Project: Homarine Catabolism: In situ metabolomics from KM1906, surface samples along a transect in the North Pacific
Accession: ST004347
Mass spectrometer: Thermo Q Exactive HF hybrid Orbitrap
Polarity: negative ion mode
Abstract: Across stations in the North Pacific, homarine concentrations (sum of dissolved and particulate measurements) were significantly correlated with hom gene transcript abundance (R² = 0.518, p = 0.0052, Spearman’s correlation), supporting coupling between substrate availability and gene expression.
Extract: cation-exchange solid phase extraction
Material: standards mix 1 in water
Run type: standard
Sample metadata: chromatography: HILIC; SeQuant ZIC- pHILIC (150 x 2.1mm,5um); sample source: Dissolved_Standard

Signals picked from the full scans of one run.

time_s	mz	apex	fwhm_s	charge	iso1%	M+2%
56	127.075	6.8e4	49	-	-	-
57	80.916	8.3e4	48	-	-	-
58	301.160	6.2e4	7	-	-	-
58	138.940	6.2e4	58	-	-	-
58	82.029	6.2e4	15	-	-	-
58	141.937	6.2e4	22	-	-	-
59	283.630	5.7e4	23	-	-	-
60	91.029	2.1e5	12	-	-	-
60	227.140	1.0e5	14	-	-	-
60	189.077	7.2e4	24	-	-	-
60	163.061	6.8e4	19	-	-	-
60	147.066	6.8e4	9	-	-	-
60	253.217	6.4e4	20	-	-	-
61	297.244	7.6e4	32	-	-	-
61	135.035	5.4e4	16	-	-	-
62	119.034	1.4e5	4	-	-	-
62	201.113	1.0e5	49	-	-	-
63	188.939	7.8e4	25	-	-	-
63	93.017	6.4e4	7	-	-	-
63	298.914	6.0e4	34	-	-	-
64	312.172	7.1e4	38	-	-	-
64	227.137	8.4e4	9	-	-	-
64	173.957	6.8e4	41	-	-	-
64	162.959	6.1e4	29	-	-	-
64	215.165	5.9e4	12	-	-	-
65	113.060	6.3e4	14	-	-	-
65	158.016	6.2e4	36	-	-	-
66	326.188	8.9e4	19	-	-	-
67	96.976	2.9e5	12	-	-	-
67	201.149	5.4e4	9	-	-	-
68	215.083	5.5e4	8	-	-	-
69	235.953	1.3e5	81	-	-	-
69	279.233	5.6e4	8	-	-	-
69	277.145	5.3e4	10	-	-	-
70	107.035	3.8e5	6	-	-	-
70	132.056	2.7e5	7	-	-	-
70	91.029	2.1e5	6	-	-	-
70	120.056	2.0e5	7	-	-	-
70	145.051	1.7e5	4	-	-	-
70	134.035	1.3e5	8	-	-	-
70	159.066	1.2e5	7	-	-	-
70	123.055	1.1e5	8	-	-	-
70	131.035	1.1e5	6	-	-	-
70	157.051	1.0e5	5	-	-	-
70	198.954	1.0e5	12	-	-	-
70	133.050	9.4e4	18	-	-	-
70	92.024	9.0e4	24	-	-	-
70	147.066	8.0e4	5	-	-	-
70	299.259	6.9e4	9	-	-	-
70	95.024	6.8e4	18	-	-	-
70	271.228	6.4e4	7	-	-	-
71	109.040	3.6e5	4	-	-	-
71	96.976	3.2e5	10	-	-	-
71	100.039	8.2e4	24	-	-	-
71	336.899	7.3e4	5	-	-	-
71	146.965	6.2e4	17	-	-	-
71	143.034	6.1e4	20	-	-	-
71	111.019	5.5e4	18	-	-	-
73	175.097	6.5e4	21	-	-	-
75	215.165	5.2e4	6	-	-	-
76	151.039	6.5e4	19	-	-	-
77	83.024	4.8e5	4	-	-	-
77	109.040	2.2e5	4	-	-	-
77	82.029	1.0e5	20	-	-	-
77	145.051	9.6e4	5	-	-	-
77	100.003	5.3e4	23	-	-	-
78	82.040	2.1e5	6	-	-	-
78	232.924	6.3e4	50	-	-	-
78	350.861	6.2e4	7	-	-	-
78	199.007	6.0e4	14	-	-	-
79	189.113	6.5e4	8	-	-	-
79	116.079	5.4e4	10	-	-	-
80	144.110	5.9e4	24	-	-	-
80	203.869	9.2e4	67	-	-	-
80	265.148	6.8e4	36	-	-	-
80	336.899	5.9e4	12	-	-	-
82	164.035	5.3e4	8	-	-	-
82	163.061	6.3e4	8	-	-	-
82	215.165	6.0e4	6	-	-	-
85	435.958	1.1e5	10	-	-	-
85	253.217	7.5e4	13	-	-	-
86	290.140	1.9e5	7	-	-	-
87	169.098	1.0e5	95	-	-	-
87	61.017	8.5e4	30	-	-	-
87	159.011	6.3e4	14	-	-	-
87	130.930	6.2e4	33	-	-	-
87	88.003	5.9e4	8	-	-	-
88	447.134	1.3e5	9	-	-	-
88	281.052	9.6e4	6	-	-	-
88	128.034	7.8e4	50	-	-	-
88	313.931	7.3e4	41	-	-	-
88	283.630	6.9e4	37	-	-	-
88	126.904	6.1e4	31	-	-	-
88	146.096	5.5e4	9	-	-	-
89	212.876	1.5e5	15	-	-	-
89	201.113	6.1e4	13	-	-	-
90	61.115	1.5e5	21	-	-	-
90	303.035	6.9e4	5	-	-	-
90	141.091	6.3e4	6	-	-	-
91	323.063	2.3e5	7	-	-	-
91	587.042	1.1e5	6	-	-	-
91	561.096	9.7e4	9	-	-	-
91	88.047	6.8e4	28	-	-	-
91	476.073	6.2e4	6	-	-	-
91	113.060	6.2e4	10	-	-	-
91	170.027	5.9e4	11	-	-	-
91	143.034	5.7e4	9	-	-	-
92	513.002	1.1e5	6	-	-	-
93	96.976	2.9e5	19	-	-	-
93	227.129	1.2e5	43	-	-	-
93	277.145	6.6e4	8	-	-	-
94	212.019	1.1e5	12	-	-	-
94	326.188	7.3e4	11	-	-	-
95	111.936	8.2e4	42	-	-	-
95	112.998	7.6e4	22	-	-	-
96	95.979	4.8e5	194	-	-	-
97	337.331	9.1e4	36	-	-	-
97	161.081	5.5e4	8	-	-	-
97	130.991	5.4e4	7	-	-	-
98	227.057	8.7e4	29	-	-	-
98	265.157	8.7e4	45	-	-	-
98	155.107	7.1e4	11	-	-	-
99	173.957	6.2e4	6	-	-	-
100	96.976	3.0e5	16	-	-	-
100	154.086	1.7e5	44	-	-	-
100	132.056	1.1e5	20	-	-	-
100	135.044	6.8e4	28	-	-	-
100	138.940	6.5e4	10	-	-	-
100	107.933	5.6e4	13	-	-	-
101	102.055	1.6e5	92	-	-	-
101	221.154	7.3e4	11	-	-	-
102	93.044	7.4e4	17	-	-	-
103	61.001	3.0e5	65	-	-	-
103	99.044	8.2e4	85	-	-	-
103	135.035	8.0e4	42	-	-	-
103	63.961	6.6e4	43	-	-	-
103	253.217	5.2e4	5	-	-	-
104	303.034	3.9e5	9	-	-	-
104	344.048	3.5e5	7	-	-	-
104	165.040	2.5e5	10	-	-	-
104	101.023	1.7e5	8	-	-	-
104	123.055	9.0e4	5	-	-	-
104	123.998	5.6e4	10	-	-	-
105	258.150	4.4e5	16	1	26	-
105	61.017	1.4e5	7	-	-	-
105	287.061	1.0e5	7	-	-	-
105	150.027	6.9e4	8	-	-	-
106	235.121	2.8e5	132	-	-	-
106	474.286	1.1e5	24	-	-	-
106	146.024	1.0e5	30	-	-	-
106	134.894	7.2e4	5	-	-	-
106	99.008	6.7e4	15	-	-	-
107	212.017	1.4e5	35	-	-	-
107	457.015	1.2e5	9	-	-	-
107	585.093	7.7e4	6	-	-	-
107	343.027	6.8e4	9	-	-	-
107	89.042	6.6e4	10	-	-	-
108	273.884	7.9e4	14	-	-	-
108	205.867	7.6e4	16	-	-	-
109	198.954	7.6e4	29	-	-	-
109	61.036	6.7e4	10	-	-	-
109	128.034	5.6e4	6	-	-	-
110	68.013	9.5e4	16	-	-	-
110	100.039	6.8e4	17	-	-	-
110	196.903	6.4e4	8	-	-	-
110	189.077	6.0e4	11	-	-	-
111	201.149	9.0e4	8	-	-	-
112	124.001	5.9e4	6	-	-	-
113	100.003	6.5e4	6	-	-	-
113	185.118	5.7e4	6	-	-	-
116	61.001	2.6e5	8	-	-	-
116	65.013	7.0e4	10	-	-	-
116	248.080	6.1e4	4	-	-	-
118	138.940	5.7e4	6	-	-	-
119	107.035	3.8e5	5	-	-	-
119	91.029	2.2e5	7	-	-	-
119	120.056	1.9e5	7	-	-	-
119	157.050	8.9e4	16	-	-	-
119	147.066	8.4e4	8	-	-	-
120	191.038	2.3e5	6	-	-	-
120	227.121	1.2e5	27	-	-	-
120	194.082	8.5e4	5	-	-	-
120	257.239	7.2e4	6	-	-	-
121	258.921	1.3e5	108	-	-	-
121	249.977	1.1e5	148	-	-	-
121	326.188	8.4e4	29	-	-	-
121	199.007	8.4e4	13	-	-	-
121	232.924	7.5e4	37	-	-	-
121	265.157	7.2e4	16	-	-	-
121	100.039	5.8e4	12	-	-	-
121	112.998	8.1e4	8	-	-	-
121	61.036	5.7e4	5	-	-	-
123	78.918	8.0e4	17	-	-	-
123	292.192	7.9e4	12	-	-	-
125	171.011	4.2e5	6	-	-	-
125	80.916	7.6e4	31	-	-	-
127	203.869	9.7e4	11	-	-	-
128	63.961	5.2e4	10	-	-	-
129	120.056	1.0e5	4	-	-	-
129	113.060	5.2e4	6	-	-	-
130	71.013	2.1e5	10	-	-	-
130	130.991	7.3e4	28	-	-	-
130	162.959	6.8e4	29	-	-	-
130	126.904	5.9e4	6	-	-	-
130	243.044	5.7e4	5	-	-	-
130	253.217	5.6e4	18	-	-	-
131	148.011	9.4e4	5	-	-	-
131	77.968	9.2e4	29	-	-	-
131	215.083	6.1e4	6	-	-	-
132	159.029	2.3e5	6	-	-	-
133	65.997	9.5e4	9	-	-	-
133	298.914	8.4e4	11	-	-	-
133	109.040	3.4e5	4	-	-	-
133	107.035	3.2e5	12	-	-	-
133	91.029	2.7e5	5	-	-	-
133	74.990	2.3e5	5	-	-	-
133	109.941	1.7e5	134	-	-	-
133	221.154	9.4e4	32	-	-	-
133	149.000	8.3e4	4	-	-	-
133	134.035	7.1e4	14	-	-	-
133	265.148	6.7e4	15	-	-	-
134	92.021	1.3e5	4	-	-	-
134	146.027	8.1e4	6	-	-	-
135	316.152	3.2e5	4	-	-	-
135	159.102	1.8e5	6	-	-	-
135	145.086	1.5e5	6	-	-	-
135	227.118	8.6e4	16	-	-	-
135	161.081	7.7e4	7	-	-	-
135	189.113	7.6e4	14	-	-	-
135	111.019	7.0e4	38	-	-	-
135	201.076	6.2e4	12	-	-	-
135	88.003	5.5e4	7	-	-	-
135	134.894	5.3e4	20	-	-	-
136	297.047	3.2e5	4	-	-	-
136	121.075	2.9e5	5	-	-	-
136	243.160	2.7e5	4	-	-	-
136	231.045	2.5e5	3	-	-	-
136	117.055	2.3e5	5	-	-	-
136	185.056	2.2e5	3	-	-	-
136	197.056	2.0e5	4	-	-	-
136	221.031	1.9e5	4	-	-	-
136	79.938	1.8e5	5	-	-	-
136	122.071	1.6e5	6	-	-	-
136	189.077	1.0e5	29	-	-	-
136	231.124	9.8e4	6	-	-	-
136	313.931	7.4e4	28	-	-	-
136	165.022	6.5e4	6	-	-	-
136	138.940	5.6e4	6	-	-	-
137	203.092	1.9e5	32	-	-	-
137	143.070	1.1e5	16	-	-	-
137	99.044	7.5e4	17	-	-	-
137	159.066	6.4e4	18	-	-	-
137	192.911	6.2e4	22	-	-	-
138	88.987	2.1e5	16	-	-	-
138	154.947	2.0e5	48	-	-	-
138	169.098	1.0e5	51	-	-	-
139	173.957	7.5e4	17	-	-	-
139	215.128	6.7e4	6	-	-	-
139	164.035	6.6e4	17	-	-	-
139	186.113	6.2e4	7	-	-	-
140	172.957	4.9e5	44	-	-	-
141	96.959	3.9e5	46	-	-	-
141	156.029	2.1e5	18	-	-	-
141	130.991	8.1e4	20	-	-	-
141	195.050	6.2e4	11	-	-	-
141	248.080	6.0e4	5	-	-	-
142	296.082	1.2e5	15	-	-	-
142	188.939	6.9e4	28	-	-	-
142	112.039	5.9e4	7	-	-	-
142	194.939	5.3e4	8	-	-	-
143	133.013	6.3e4	10	-	-	-
144	318.032	1.1e5	16	-	-	-
144	135.050	9.3e4	23	-	-	-
144	105.045	8.5e4	6	-	-	-
144	184.937	6.1e4	12	-	-	-
144	146.965	6.0e4	6	-	-	-
146	74.024	2.7e5	34	-	-	-
146	100.076	1.0e5	34	-	-	-
146	206.046	6.3e4	13	-	-	-
147	141.000	2.4e5	11	-	-	-
147	212.017	1.5e5	36	-	-	-
147	166.048	1.0e5	18	-	-	-
147	93.017	7.8e4	35	-	-	-
148	112.998	1.2e5	5	-	-	-
148	93.044	1.1e5	37	-	-	-
148	107.933	1.0e5	40	-	-	-
148	63.961	7.4e4	6	-	-	-
148	224.878	7.0e4	30	-	-	-
149	87.008	8.3e4	36	-	-	-
150	96.976	2.7e5	19	-	-	-
150	339.904	2.4e5	64	-	-	-
150	120.020	1.6e5	40	-	-	-
150	121.012	1.6e5	42	-	-	-
150	157.051	1.3e5	9	-	-	-
150	175.061	8.6e4	14	-	-	-
151	132.056	4.4e5	4	-	-	-
151	109.040	3.0e5	5	-	-	-
151	145.051	1.7e5	5	-	-	-
151	92.024	1.7e5	5	-	-	-
151	159.066	1.3e5	7	-	-	-
151	123.055	1.3e5	7	-	-	-
151	150.066	1.2e5	5	-	-	-
151	65.997	1.1e5	6	-	-	-
151	82.029	9.2e4	7	-	-	-
151	201.113	8.7e4	117	-	-	-
151	196.866	8.0e4	26	-	-	-
151	95.024	6.6e4	6	-	-	-
151	283.630	6.4e4	21	-	-	-
152	205.867	1.9e5	28	-	-	-
152	214.832	1.5e5	23	-	-	-
152	212.132	1.5e5	23	-	-	-
152	217.108	8.1e4	12	-	-	-
152	88.047	6.3e4	17	-	-	-
153	312.172	7.1e4	35	-	-	-
153	188.093	6.1e4	20	-	-	-
153	88.039	5.5e4	6	-	-	-
154	227.115	1.1e5	21	-	-	-
154	187.133	5.3e4	5	-	-	-
155	203.869	2.3e5	29	-	-	-
155	125.899	1.9e5	32	-	-	-
155	212.834	1.2e5	28	-	-	-
155	194.868	1.0e5	28	-	-	-
155	157.011	1.2e5	53	-	-	-
155	359.019	9.8e4	34	-	-	-
155	151.039	8.5e4	41	-	-	-
155	285.271	5.5e4	8	-	-	-
156	124.990	9.1e4	15	-	-	-
156	337.331	6.5e4	7	-	-	-
158	61.001	2.9e5	37	-	-	-
158	96.976	2.5e5	6	-	-	-
158	145.086	7.7e4	25	-	-	-
159	386.157	2.2e5	36	1	26	-
159	206.163	9.4e4	82	-	-	-
159	316.151	6.6e4	13	-	-	-
159	195.050	6.0e4	8	-	-	-
160	123.901	4.8e5	116	-	-	-
160	127.039	7.5e4	14	-	-	-
161	129.018	1.1e5	40	-	-	-
161	127.075	7.4e4	6	-	-	-
162	107.035	3.9e5	6	-	-	-
162	91.029	2.8e5	9	-	-	-
162	132.056	2.5e5	11	-	-	-
162	120.056	2.2e5	7	-	-	-
162	92.024	1.9e5	6	-	-	-
162	133.051	1.5e5	5	-	-	-
162	121.051	1.5e5	9	-	-	-
162	136.051	1.3e5	8	-	-	-
162	157.051	1.0e5	11	-	-	-
162	175.061	9.9e4	8	-	-	-
162	118.040	9.6e4	7	-	-	-
162	131.035	8.7e4	10	-	-	-
162	95.024	8.4e4	10	-	-	-
162	189.077	7.4e4	24	-	-	-
162	158.016	7.1e4	19	-	-	-
163	303.058	9.8e4	31	-	-	-
163	134.894	5.6e4	14	-	-	-
165	109.040	3.6e5	9	-	-	-
165	82.040	3.1e5	6	-	-	-
165	65.997	1.4e5	6	-	-	-
165	148.051	9.9e4	9	-	-	-
165	123.055	9.9e4	10	-	-	-
165	159.066	9.3e4	20	-	-	-
165	130.930	6.8e4	11	-	-	-
165	63.961	6.6e4	21	-	-	-
165	61.036	5.5e4	7	-	-	-
166	279.057	1.6e5	27	-	-	-
166	212.131	1.5e5	61	-	-	-
166	379.027	9.1e4	28	-	-	-
166	326.188	5.8e4	13	-	-	-
167	257.239	7.8e4	37	-	-	-
167	103.998	6.9e4	7	-	-	-
168	263.065	3.1e5	34	-	-	-
168	483.174	2.0e5	24	1	36	-
168	247.091	8.8e4	39	-	-	-
168	185.118	7.9e4	6	-	-	-
168	144.110	7.2e4	11	-	-	-
168	159.011	5.8e4	11	-	-	-
168	128.034	5.8e4	7	-	-	-
168	88.003	5.4e4	4	-	-	-
168	113.060	5.4e4	7	-	-	-
169	96.976	2.9e5	16	-	-	-
169	212.134	1.1e5	10	-	-	-
169	285.073	9.6e4	36	-	-	-
169	126.032	7.4e4	34	-	-	-
170	277.060	4.1e5	35	-	-	-
170	242.086	2.3e5	32	-	-	-
170	305.082	1.5e5	31	-	-	-
171	125.899	1.6e5	35	-	-	-
171	72.008	8.0e4	15	-	-	-
171	80.916	7.4e4	39	-	-	-
172	78.966	9.4e4	24	-	-	-
173	61.001	2.1e5	20	-	-	-
173	325.066	1.0e5	29	-	-	-
173	321.009	7.9e4	10	-	-	-
174	138.940	9.9e4	15	-	-	-
174	115.939	6.2e4	10	-	-	-
175	68.013	1.1e5	13	-	-	-
175	227.112	1.0e5	26	-	-	-
176	107.035	3.8e5	5	-	-	-
176	109.040	3.5e5	4	-	-	-
